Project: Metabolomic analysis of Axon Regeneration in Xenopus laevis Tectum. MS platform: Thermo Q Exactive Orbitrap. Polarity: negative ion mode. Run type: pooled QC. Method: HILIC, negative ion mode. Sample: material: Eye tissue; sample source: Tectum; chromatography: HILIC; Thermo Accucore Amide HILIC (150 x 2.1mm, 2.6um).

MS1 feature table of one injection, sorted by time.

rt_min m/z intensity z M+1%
1.54 148.9517 1.1e4 - -
1.54 210.9832 2.4e3 - -
1.54 346.8722 1.3e3 - -
1.60 180.8778 2.3e3 - -
1.60 177.0124 1.7e3 - -
1.64 102.9557 1.1e4 - -
1.64 138.0046 7.6e3 - -
1.64 135.9700 7.3e3 - -
1.64 284.7439 2.1e3 - -
1.64 196.8524 1.0e3 - -
1.68 506.7082 3.0e3 - -
1.68 218.9859 1.0e3 - -
1.71 186.1031 1.4e4 - -
1.71 197.8363 4.8e3 - -
1.71 195.8380 4.0e3 - -
1.71 197.7807 3.4e3 - -
1.71 112.9966 2.9e3 - -
1.71 195.7843 2.7e3 - -
1.71 199.8330 2.3e3 - -
1.71 197.7872 1.3e3 - -
1.74 173.0843 7.0e3 - -
1.77 87.7293 1.7e3 - -
1.77 240.8553 1.5e3 - -
1.80 158.8459 2.0e4 - -
1.80 248.9606 1.9e4 - -
1.80 137.0082 1.8e4 - -
1.80 159.8686 1.8e4 - -
1.80 300.0968 1.6e4 - -
1.80 141.8671 1.5e4 - -
1.80 212.8843 1.5e4 - -
1.80 159.8779 1.2e4 - -
1.80 180.8991 1.2e4 - -
1.80 189.9310 1.2e4 - -
1.80 199.8001 1.2e4 - -
1.80 144.9909 1.1e4 - -
1.80 439.6846 1.1e4 - -
1.80 121.9430 1.1e4 - -
1.80 213.8828 1.1e4 - -
1.80 222.8112 1.0e4 - -
1.80 186.8971 9.9e3 - -
